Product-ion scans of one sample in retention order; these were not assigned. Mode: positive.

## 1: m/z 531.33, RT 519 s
mz,intensity
514.308,632
513.387,999
512.663,187
496.350,159
487.112,203
473.153,354
471.167,315
443.186,298
401.241,244
341.136,145

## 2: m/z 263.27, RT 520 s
mz,intensity
245.227,44
245.191,32
245.154,86
245.118,39
217.159,30
203.107,26
146.155,26
132.138,999
123.081,31
104.992,96

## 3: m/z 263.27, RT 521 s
mz,intensity
245.237,301
221.142,20
217.276,21
203.110,35
146.155,31
132.139,999

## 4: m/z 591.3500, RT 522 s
mz,intensity
574.372,611
573.414,999
572.507,146
555.502,126
545.569,123
533.321,252
531.339,304
529.303,136
503.250,176
461.408,288

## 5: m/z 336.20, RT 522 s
mz,intensity
318.286,542
318.257,428
318.211,999
318.173,405
248.209,396
222.148,523
204.139,515
164.107,691
123.080,570
97.065,625

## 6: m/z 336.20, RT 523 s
mz,intensity
319.139,438
318.191,999
301.240,79
300.253,80
285.134,65
276.189,130
222.161,107
131.150,66
115.118,89
99.084,79

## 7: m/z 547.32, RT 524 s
mz,intensity
530.382,638
529.455,999
528.701,210
512.359,133
511.405,123
503.321,170
489.397,192
487.370,233
459.381,162
417.254,261

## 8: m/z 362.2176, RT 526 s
mz,intensity
345.153,999
344.191,251
327.103,119
157.124,164
123.062,137
113.056,144
111.099,102
101.084,81
99.047,250
97.103,121

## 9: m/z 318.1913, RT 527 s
mz,intensity
301.162,999
300.249,101
283.167,101
243.122,58
169.023,70
157.089,328
113.060,64
101.066,79
99.099,171
97.097,137

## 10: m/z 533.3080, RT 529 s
mz,intensity
524.823,548
516.234,414
515.307,999
498.336,166
489.335,108
487.209,105
475.196,198
473.173,275
445.396,157
403.314,208

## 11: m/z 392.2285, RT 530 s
mz,intensity
375.252,994
374.329,999
357.205,299
280.298,161
279.165,133
157.156,226
149.121,296
115.127,133
113.106,340
97.119,171

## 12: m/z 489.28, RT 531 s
mz,intensity
480.929,476
477.920,79
472.259,391
471.271,999
454.260,102
453.284,66
443.314,68
431.246,140
429.256,168
401.320,140

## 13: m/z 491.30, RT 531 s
mz,intensity
491.296,999
482.874,77
474.379,175
473.395,662
472.506,45
454.918,44
433.199,86
431.365,104
403.274,93
361.240,56

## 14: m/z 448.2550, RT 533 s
mz,intensity
431.208,999
430.420,424
413.040,324
318.282,312
290.165,211
289.073,168
169.083,216
141.158,272
109.143,146
99.092,218

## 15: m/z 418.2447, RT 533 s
mz,intensity
401.337,91
401.304,116
401.193,62
360.840,999
331.294,70
165.036,62
137.094,61
123.118,89
123.080,116
109.100,79

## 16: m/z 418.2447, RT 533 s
mz,intensity
402.241,392
401.342,999
383.396,128
375.314,80
373.407,97
363.296,232
361.205,174
359.228,158
345.294,71
331.324,121

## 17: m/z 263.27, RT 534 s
mz,intensity
245.227,41
245.190,29
245.154,65
245.117,42
217.159,33
203.107,35
132.138,999
123.080,37
109.101,34
104.992,94

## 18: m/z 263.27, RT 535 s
mz,intensity
245.160,325
227.146,20
221.150,24
217.134,29
205.176,27
203.149,24
167.078,26
146.135,26
132.096,999

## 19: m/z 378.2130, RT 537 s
mz,intensity
361.182,596
360.250,999
248.238,464
157.035,300
141.116,273
123.034,296
115.147,512
113.061,319
111.127,248
99.012,594

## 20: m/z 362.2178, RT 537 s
mz,intensity
345.241,999
344.253,317
327.284,88
157.088,131
123.135,84
115.074,84
111.077,70
101.081,90
99.070,177
97.119,134

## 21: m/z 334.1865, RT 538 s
mz,intensity
317.156,999
316.235,702
299.133,223
157.151,210
123.109,163
115.134,172
113.108,232
101.126,277
99.072,192
97.037,262

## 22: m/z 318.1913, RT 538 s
mz,intensity
301.155,999
300.323,113
283.112,132
169.125,107
157.069,365
115.073,68
113.065,73
101.094,63
99.049,186
97.071,128

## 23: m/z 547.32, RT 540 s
mz,intensity
530.350,588
529.363,999
528.348,118
512.410,170
511.565,97
489.254,180
487.201,272
485.443,106
459.214,151
417.298,233

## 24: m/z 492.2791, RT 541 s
mz,intensity
475.211,933
474.356,999
473.394,238
457.280,297
447.370,159
434.308,169
432.373,258
362.183,399
157.103,220
123.074,216

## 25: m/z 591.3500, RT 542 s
mz,intensity
582.651,151
574.378,523
573.414,999
572.570,133
547.354,132
533.363,281
531.301,370
529.398,155
503.390,199
461.270,272

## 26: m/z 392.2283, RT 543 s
mz,intensity
375.189,999
374.287,940
357.306,385
356.324,245
332.234,183
280.186,161
157.141,182
127.108,147
123.156,167
97.127,267

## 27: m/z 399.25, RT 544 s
mz,intensity
381.244,74
299.154,999
255.167,26
199.039,160

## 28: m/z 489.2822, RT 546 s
mz,intensity
480.756,555
472.301,499
471.392,999
454.365,102
453.435,157
445.222,98
443.321,94
431.393,132
429.270,208
401.147,132

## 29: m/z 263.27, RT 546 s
mz,intensity
245.227,40
245.191,29
245.154,73
245.118,38
217.122,23
203.107,26
137.096,23
132.138,999
123.081,33
104.992,90

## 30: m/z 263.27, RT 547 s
mz,intensity
245.178,266
221.166,22
217.213,30
205.187,31
203.169,22
146.155,32
132.149,999
123.125,25

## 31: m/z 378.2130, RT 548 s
mz,intensity
361.158,999
360.299,636
343.219,266
157.048,259
115.098,330
113.060,352
111.080,281
101.136,272
99.099,425
97.131,333

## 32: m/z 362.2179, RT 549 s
mz,intensity
345.243,999
344.350,288
343.394,86
157.094,104
123.143,111
115.134,75
113.095,171
101.139,81
99.063,150
97.108,145

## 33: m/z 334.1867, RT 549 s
mz,intensity
317.130,999
316.296,765
171.152,433
169.058,416
157.053,308
115.076,255
113.154,249
109.091,254
101.040,469
97.108,368

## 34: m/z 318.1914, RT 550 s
mz,intensity
301.147,999
300.195,145
283.152,109
169.154,102
157.119,345
115.089,80
113.148,94
109.147,80
99.032,194
97.088,160

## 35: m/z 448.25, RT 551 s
mz,intensity
431.213,999
430.456,609
413.288,411
318.233,372
290.222,227
289.270,222
169.087,287
141.168,342
115.044,203
99.114,265

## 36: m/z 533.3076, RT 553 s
mz,intensity
524.775,580
516.351,400
515.375,999
514.732,184
498.249,166
475.208,373
473.227,303
445.299,268
403.227,206
343.201,135

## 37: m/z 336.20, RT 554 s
mz,intensity
336.201,999
319.223,275
318.230,549
300.219,65
278.213,66
276.238,64
222.154,51
115.134,51
111.119,50
101.078,46

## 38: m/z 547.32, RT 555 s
mz,intensity
547.324,999
530.284,324
529.414,579
512.289,75
511.392,81
489.383,87
487.177,192
485.337,86
459.280,85
417.258,125

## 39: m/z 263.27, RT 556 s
mz,intensity
245.227,41
245.190,29
245.154,73
245.118,41
217.159,26
203.108,34
137.097,30
132.138,999
123.080,35
104.992,88

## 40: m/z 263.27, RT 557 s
mz,intensity
246.089,20
245.140,267
227.123,22
217.175,35
205.084,26
203.043,23
146.114,28
132.085,999
123.110,28

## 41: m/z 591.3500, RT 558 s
mz,intensity
574.374,626
573.427,999
556.306,149
555.350,134
545.480,140
533.372,312
531.318,282
529.347,182
517.341,107
461.316,299

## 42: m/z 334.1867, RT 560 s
mz,intensity
317.123,870
316.175,999
298.013,158
169.117,215
148.990,138
115.042,164
113.146,258
111.086,185
101.141,206
97.120,318

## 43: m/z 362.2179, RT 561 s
mz,intensity
345.204,999
344.340,264
327.303,85
302.251,56
232.134,63
215.195,95
181.080,92
157.134,115
113.098,159
99.042,193

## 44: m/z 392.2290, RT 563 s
mz,intensity
392.229,999
375.122,657
374.239,503
357.280,188
332.099,123
261.971,123
157.163,158
149.034,150
113.030,177
97.122,115

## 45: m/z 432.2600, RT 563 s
mz,intensity
416.251,747
415.315,999
414.688,90
398.206,122
397.242,97
375.193,97
373.227,129
321.034,91
319.179,79
275.043,79

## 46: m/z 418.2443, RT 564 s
mz,intensity
402.157,336
401.222,999
384.293,83
383.335,144
375.327,116
363.176,239
361.266,119
359.241,250
331.193,111
275.216,84

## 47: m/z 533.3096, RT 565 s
mz,intensity
524.798,517
516.354,300
515.399,999
498.309,94
475.398,135
474.692,102
473.180,280
457.242,87
445.424,175
403.274,225

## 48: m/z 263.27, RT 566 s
mz,intensity
245.227,50
245.190,28
245.154,76
245.117,39
217.159,30
203.108,32
137.096,24
132.139,999
123.081,26
104.992,96

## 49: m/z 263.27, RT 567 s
mz,intensity
245.150,281
235.202,20
221.118,30
217.130,38
205.210,28
203.088,24
132.093,999

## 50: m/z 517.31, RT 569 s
mz,intensity
500.285,454
499.331,999
482.234,134
459.364,194
457.313,218
443.170,104
429.327,131
387.095,200
385.206,128
255.113,151

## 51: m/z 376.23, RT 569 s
mz,intensity
359.208,999
341.062,460
316.165,129
301.089,89
169.149,82
157.164,498
123.064,90
113.099,127
99.077,327
97.130,125

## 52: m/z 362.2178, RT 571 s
mz,intensity
345.167,999
344.338,231
327.232,60
157.102,100
123.101,97
113.141,142
111.038,74
101.110,90
99.121,169
97.088,151

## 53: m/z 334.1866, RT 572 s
mz,intensity
317.227,999
316.237,854
171.146,387
169.160,227
149.086,265
123.124,240
115.052,399
113.139,362
99.105,300
97.081,405

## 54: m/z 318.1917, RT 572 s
mz,intensity
301.123,999
300.350,113
283.143,109
243.155,77
169.060,113
157.044,369
115.069,105
113.136,77
99.050,190
97.082,173

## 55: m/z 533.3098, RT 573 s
mz,intensity
515.412,617
474.870,550
255.121,531
133.086,999
123.117,558
123.081,723
123.042,606
111.080,459
99.044,680
97.064,732

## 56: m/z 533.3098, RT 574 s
mz,intensity
524.884,507
516.315,369
515.298,999
498.316,108
497.343,127
475.033,197
473.188,178
459.237,86
445.292,160
403.283,215

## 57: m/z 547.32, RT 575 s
mz,intensity
530.392,478
529.485,999
528.791,183
512.295,179
501.434,75
489.344,183
487.303,309
459.436,87
417.326,198
309.275,80

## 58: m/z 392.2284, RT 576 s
mz,intensity
375.181,999
374.244,645
357.196,302
332.286,204
280.190,200
157.089,166
149.014,259
113.016,198
99.049,206
97.041,175

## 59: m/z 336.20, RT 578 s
mz,intensity
318.213,999
263.307,330
251.879,310
222.149,469
209.957,327
131.070,455
123.080,675
97.064,579
95.084,363

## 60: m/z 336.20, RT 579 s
mz,intensity
319.158,427
318.165,999
301.086,139
300.289,134
291.900,94
285.094,85
276.118,120
222.249,113
123.048,115
115.119,130

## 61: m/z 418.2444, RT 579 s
mz,intensity
402.323,363
401.272,999
383.214,141
377.124,96
373.305,123
363.200,182
361.199,177
359.153,213
331.232,109
123.142,107

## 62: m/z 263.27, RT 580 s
mz,intensity
245.227,35
245.190,28
245.154,78
245.118,43
203.107,34
137.097,26
132.138,999
123.081,32
109.101,26
104.992,102

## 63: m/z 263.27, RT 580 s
mz,intensity
245.169,255
217.118,30
205.157,23
203.095,24
146.155,29
132.106,999

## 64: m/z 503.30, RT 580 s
mz,intensity
503.299,999
485.453,237
415.387,276
181.084,244
169.086,235
133.086,496
123.117,223
123.081,423
109.101,268
97.064,209

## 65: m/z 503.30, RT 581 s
mz,intensity
486.334,460
485.359,999
468.380,67
459.298,82
445.339,148
443.299,155
415.353,213
373.297,124
371.284,65
122.986,62

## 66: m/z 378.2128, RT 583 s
mz,intensity
361.282,849
360.279,999
343.312,303
318.253,210
157.157,419
141.114,293
123.095,289
115.156,519
100.979,210
99.124,392

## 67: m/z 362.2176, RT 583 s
mz,intensity
345.198,999
344.171,264
327.278,111
181.204,83
157.143,112
123.143,79
113.107,148
111.150,74
101.136,122
97.122,145

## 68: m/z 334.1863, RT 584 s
mz,intensity
317.203,999
316.237,906
299.310,246
171.133,602
169.165,306
115.150,251
113.045,252
111.050,259
101.073,488
97.095,298

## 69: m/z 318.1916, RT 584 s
mz,intensity
301.155,999
300.249,93
283.147,109
169.154,102
157.146,309
113.102,87
101.060,61
99.060,172
97.060,105
95.087,64

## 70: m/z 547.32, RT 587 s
mz,intensity
530.331,528
529.301,999
512.297,151
511.367,118
503.363,117
489.358,132
487.325,200
470.262,80
459.362,176
417.298,187

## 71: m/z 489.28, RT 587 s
mz,intensity
480.848,503
472.203,521
471.282,999
454.259,131
453.265,115
445.355,94
430.830,96
429.157,227
401.231,139
359.164,152

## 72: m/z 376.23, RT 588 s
mz,intensity
359.225,999
358.383,305
341.172,398
316.224,88
299.160,83
157.059,477
115.156,88
113.067,111
99.071,352
97.076,106

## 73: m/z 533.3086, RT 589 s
mz,intensity
524.707,559
516.255,469
515.365,999
514.615,177
487.382,141
475.167,268
473.266,403
457.284,134
445.379,185
403.196,252

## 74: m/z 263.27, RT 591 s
mz,intensity
245.227,32
245.190,32
245.154,79
245.117,42
217.159,36
203.107,35
137.097,27
132.138,999
123.081,37
104.992,82

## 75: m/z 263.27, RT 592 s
mz,intensity
245.183,234
221.232,20
217.150,29
205.133,26
203.096,22
167.105,21
132.143,999

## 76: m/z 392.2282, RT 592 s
mz,intensity
375.177,999
374.132,931
357.160,245
280.222,180
262.169,146
157.070,231
148.983,214
113.017,303
99.117,200
97.074,131

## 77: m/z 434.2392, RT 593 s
mz,intensity
417.263,999
416.417,444
415.484,207
399.184,321
374.386,91
157.127,98
139.069,91
123.049,154
113.101,110
99.036,166

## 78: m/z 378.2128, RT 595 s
mz,intensity
361.292,810
360.290,999
343.053,394
318.272,342
157.085,749
141.125,409
115.112,538
111.088,412
99.132,810
97.083,475

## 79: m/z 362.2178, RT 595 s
mz,intensity
344.982,999
327.065,94
232.248,56
181.183,61
157.083,88
115.118,58
113.047,155
101.055,96
99.111,113
97.090,84

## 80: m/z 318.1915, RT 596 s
mz,intensity
301.137,999
283.092,69
169.038,87
157.027,331
115.118,68
113.103,65
109.100,60
99.063,161
97.100,127
95.060,61

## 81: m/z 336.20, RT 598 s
mz,intensity
318.208,999
318.173,411
285.200,279
275.967,350
222.150,313
218.154,319
204.137,332
137.097,308
123.080,384
97.065,344

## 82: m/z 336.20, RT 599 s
mz,intensity
319.271,277
318.170,999
278.278,83
276.124,111
248.246,85
222.206,101
204.174,60
178.218,63
123.092,62
115.106,68

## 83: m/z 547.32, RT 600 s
mz,intensity
530.278,516
529.374,999
528.600,137
512.349,121
511.391,114
503.111,129
489.370,158
487.418,180
459.257,142
417.242,216

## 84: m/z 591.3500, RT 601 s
mz,intensity
574.463,735
573.455,999
572.730,217
556.379,125
547.253,146
533.366,359
531.347,396
515.335,125
503.419,158
461.273,280

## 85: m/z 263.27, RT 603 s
mz,intensity
245.227,31
245.190,29
245.154,73
245.118,42
217.159,29
203.108,27
132.139,999
123.081,30
109.101,22
104.992,82

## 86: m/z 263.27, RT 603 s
mz,intensity
245.154,238
217.159,26
205.121,27
203.019,22
132.147,999

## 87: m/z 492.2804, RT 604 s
mz,intensity
483.217,182
475.186,955
474.337,999
473.409,369
457.187,451
432.323,355
362.174,396
157.131,267
123.120,265
113.074,245

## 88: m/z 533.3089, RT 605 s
mz,intensity
524.854,473
516.337,420
515.328,999
498.300,135
497.316,126
475.278,248
473.237,295
445.281,144
419.258,110
403.353,161

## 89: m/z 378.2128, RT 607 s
mz,intensity
361.257,657
360.401,999
248.212,284
157.178,373
123.053,255
115.156,373
113.078,371
110.965,228
99.018,439
97.117,332

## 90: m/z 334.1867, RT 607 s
mz,intensity
317.190,999
316.220,543
171.149,247
169.004,244
157.075,301
149.163,246
115.039,254
113.076,238
101.130,205
97.075,297

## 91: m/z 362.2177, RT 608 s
mz,intensity
345.186,999
344.381,279
327.173,73
232.255,76
157.114,100
123.032,89
115.124,62
113.073,124
111.086,68
99.036,164

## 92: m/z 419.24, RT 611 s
mz,intensity
402.208,313
401.295,999
400.664,98
373.359,111
363.213,219
361.179,192
359.136,205
305.162,70
275.158,114
263.134,61

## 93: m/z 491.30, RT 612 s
mz,intensity
482.923,166
474.314,383
473.385,999
472.764,233
455.397,130
433.231,184
431.293,329
403.276,259
391.265,94
361.234,110

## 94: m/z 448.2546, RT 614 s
mz,intensity
431.189,999
430.333,467
413.200,343
371.237,144
318.158,342
290.220,166
169.136,235
141.138,262
123.136,147
99.087,146

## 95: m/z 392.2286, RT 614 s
mz,intensity
375.179,999
374.296,828
357.192,339
332.286,205
280.213,293
157.121,252
149.047,204
113.106,307
99.086,200
97.020,190

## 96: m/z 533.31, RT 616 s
mz,intensity
525.453,145
524.807,690
516.361,413
515.444,999
514.807,150
475.408,197
474.758,145
473.354,460
445.249,164
403.235,252

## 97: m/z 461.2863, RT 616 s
mz,intensity
444.249,499
443.208,999
426.297,96
425.249,109
417.259,144
403.218,119
401.137,239
373.304,109
303.237,137
289.123,150

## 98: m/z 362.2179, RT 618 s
mz,intensity
345.213,999
344.156,219
327.040,141
303.139,73
302.178,83
157.165,160
115.061,68
113.106,164
99.078,206
97.134,94

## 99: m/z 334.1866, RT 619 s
mz,intensity
317.189,999
316.299,580
299.146,197
215.164,168
171.113,212
169.109,194
157.155,143
113.052,225
109.122,156
99.099,139

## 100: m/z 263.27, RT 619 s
mz,intensity
245.226,27
245.191,25
245.154,77
245.117,34
227.143,23
217.122,22
203.107,32
132.138,999
123.081,31
104.992,91

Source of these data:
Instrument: LTQ Velos ETD
Method: LC-MS/MS lipidomics, positive mode
Run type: blank
Study: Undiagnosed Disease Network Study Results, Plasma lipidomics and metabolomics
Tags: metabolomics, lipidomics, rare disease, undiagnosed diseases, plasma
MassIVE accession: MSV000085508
